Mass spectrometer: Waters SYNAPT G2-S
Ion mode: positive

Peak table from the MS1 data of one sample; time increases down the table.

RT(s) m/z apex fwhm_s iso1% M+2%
198 144.100 3.2e2 43 - -
198 266.117 3.2e2 19 - -
199 285.213 3.5e2 7 - -
199 409.180 3.2e2 22 - -
199 373.066 3.0e2 19 - -
199 146.980 2.9e2 15 - -
199 365.151 2.9e2 35 - -
199 457.154 2.8e2 43 - -
199 665.412 2.8e2 21 - -
200 538.155 3.8e2 15 - -
200 332.947 3.0e2 19 - -
201 356.066 4.9e2 14 - -
201 283.085 3.8e2 17 - -
201 368.420 3.4e2 26 - -
203 247.036 3.9e2 13 - -
203 139.121 3.5e2 62 - -
203 178.132 2.8e2 24 - -
203 194.117 2.8e2 7 - -
203 577.356 2.8e2 10 - -
205 261.074 4.0e2 13 - -
206 341.015 4.4e2 8 - -
206 407.178 3.9e2 10 - -
207 710.195 4.8e2 9 - -
208 474.458 5.5e2 17 - -
208 803.241 4.7e2 7 - -
208 423.157 4.6e2 35 - -
208 360.331 3.3e2 26 - -
208 422.188 3.1e2 8 - -
208 333.053 3.1e2 25 - -
208 267.000 2.8e2 12 - -
209 689.186 3.6e2 11 - -
209 403.096 3.4e2 33 - -
209 446.130 3.1e2 18 - -
209 529.511 2.9e2 11 - -
209 497.229 2.7e2 16 - -
210 429.235 3.4e2 30 - -
210 330.094 3.1e2 25 - -
212 374.376 2.8e2 12 - -
213 500.476 4.4e2 15 - -
214 174.088 3.1e2 14 - -
215 335.338 4.6e2 18 - -
215 489.312 4.2e2 49 - -
215 278.101 4.1e2 12 - -
215 429.312 3.3e2 43 - -
215 169.964 3.1e2 8 - -
216 580.289 3.0e2 30 - -
216 792.664 2.9e2 9 - -
216 277.100 2.7e2 27 - -
218 706.124 4.8e2 24 - -
219 305.042 4.0e2 22 - -
219 344.109 3.2e2 6 - -
219 152.069 3.1e2 9 - -
219 224.089 3.1e2 21 - -
220 803.234 4.2e2 10 - -
220 275.089 3.0e2 9 - -
220 374.371 3.0e2 25 - -
221 611.184 5.9e2 6 - -
221 552.627 4.0e2 8 - -
221 360.083 3.9e2 7 - -
221 336.149 3.2e2 40 - -
221 472.441 3.0e2 7 - -
222 600.462 2.9e2 21 - -
223 530.516 4.6e2 11 - -
223 306.302 4.1e2 5 - -
223 783.132 3.6e2 5 - -
223 305.153 3.4e2 14 - -
223 445.287 2.8e2 46 - -
224 420.235 5.3e2 69 - -
224 172.093 3.4e2 13 - -
224 751.226 3.2e2 22 - -
224 376.097 3.2e2 29 - -
224 556.432 3.0e2 16 - -
225 502.489 4.2e2 13 - -
225 356.065 2.9e2 8 - -
225 304.080 2.8e2 8 - -
225 421.229 2.8e2 10 - -
226 312.358 4.0e2 8 - -
228 512.408 3.9e2 50 - -
228 144.926 3.1e2 24 - -
228 691.587 2.9e2 8 - -
228 185.060 2.9e2 39 - -
230 283.084 2.8e2 22 - -
231 460.474 5.6e2 12 - -
231 127.073 5.1e2 8 - -
232 666.578 2.8e2 37 - -
233 170.127 5.5e2 54 - -
234 287.086 3.3e2 5 - -
235 288.081 4.8e2 5 - -
235 616.396 4.7e2 13 - -
235 422.187 4.1e2 28 - -
235 280.114 2.8e2 29 - -
236 324.178 4.8e2 40 - -
236 403.407 3.0e2 8 - -
237 531.525 3.7e2 32 - -
238 231.249 3.4e2 17 - -
238 415.146 3.0e2 55 - -
239 763.212 5.9e2 14 - -
239 556.434 3.2e2 17 - -
239 751.216 2.8e2 20 - -
240 391.205 2.8e2 8 - -
241 616.403 3.4e2 16 - -
241 639.273 3.1e2 10 - -
241 708.118 3.0e2 14 - -
241 529.510 2.8e2 23 - -
242 335.334 3.7e2 13 - -
242 346.342 3.5e2 42 - -
242 394.435 3.4e2 28 - -
244 401.215 4.5e2 6 - -
244 217.104 3.9e2 15 - -
244 365.150 2.9e2 9 - -
245 332.302 3.5e2 11 - -
245 261.075 3.1e2 7 - -
246 312.359 4.1e2 21 - -
246 284.994 3.6e2 11 - -
246 591.380 3.0e2 73 - -
246 614.474 2.9e2 21 - -
247 376.350 3.7e2 4 - -
247 503.328 3.1e2 27 - -
248 468.383 2.8e2 21 - -
249 321.130 4.0e2 5 - -
249 663.442 3.6e2 17 - -
250 512.412 2.7e2 6 - -
251 430.154 4.0e2 35 - -
251 172.092 3.5e2 22 - -
251 488.506 3.5e2 7 - -
252 522.589 5.3e2 6 - -
252 332.306 3.9e2 7 - -
252 500.474 3.8e2 25 - -
252 474.460 3.8e2 16 - -
252 303.062 3.1e2 66 - -
252 803.241 3.1e2 10 - -
253 415.149 3.7e2 15 - -
253 531.525 3.5e2 27 - -
253 365.154 3.4e2 8 - -
254 613.379 4.2e2 24 - -
255 407.183 3.1e2 28 - -
255 152.069 3.1e2 17 - -
255 282.092 2.8e2 9 - -
256 781.146 4.5e2 16 - -
257 422.189 3.6e2 14 - -
258 287.090 4.9e2 16 - -
258 688.200 4.7e2 29 - -
258 404.204 3.0e2 22 - -
260 577.361 3.8e2 9 - -
260 242.281 3.3e2 24 - -
261 365.152 3.8e2 27 - -
261 444.270 3.6e2 6 - -
261 415.033 3.5e2 19 - -
261 782.137 3.4e2 19 57 -
261 261.074 3.0e2 27 - -
263 533.338 3.4e2 31 - -
263 209.150 2.8e2 14 - -
264 446.128 5.3e2 19 - -
264 129.101 3.2e2 21 - -
264 311.167 3.1e2 51 - -
264 337.138 2.8e2 33 - -
265 335.337 4.5e2 43 - -
265 318.073 3.4e2 17 - -
266 394.435 3.2e2 40 - -
266 272.093 3.0e2 10 - -
266 500.480 2.9e2 10 - -
267 247.164 3.6e2 38 - -
267 180.967 3.5e2 47 - -
268 346.306 5.1e2 59 - -
268 577.364 2.9e2 7 - -
269 389.389 4.2e2 17 - -
269 454.157 3.0e2 33 - -
269 639.269 2.7e2 26 - -
270 329.101 4.5e2 7 - -
270 295.171 2.9e2 16 - -
271 570.589 5.2e2 42 - -
271 637.381 4.8e2 8 - -
271 315.079 4.0e2 7 - -
272 284.992 5.2e2 20 - -
272 446.130 4.1e2 20 - -
272 277.101 3.6e2 21 - -
272 368.420 3.4e2 10 - -
272 266.116 3.1e2 7 - -
272 139.122 3.0e2 5 - -
272 350.197 2.9e2 13 - -
275 665.570 5.1e2 18 - -
275 616.397 4.3e2 40 - -
275 312.154 3.2e2 7 - -
275 185.080 2.9e2 12 - -
275 571.593 2.9e2 30 - -
276 176.873 5.9e2 38 - -
276 330.093 3.7e2 34 - -
276 353.212 3.6e2 32 - -
276 305.152 3.2e2 13 - -
276 409.178 3.0e2 55 - -
278 803.233 3.2e2 37 - -
278 459.303 3.1e2 15 - -
278 429.235 2.9e2 10 - -
281 549.257 3.1e2 40 - -
281 286.307 3.0e2 30 - -
281 417.163 2.9e2 52 - -
282 376.095 3.6e2 12 - -
282 316.083 3.4e2 9 - -
282 413.259 3.3e2 49 - -
283 346.199 3.7e2 38 - -
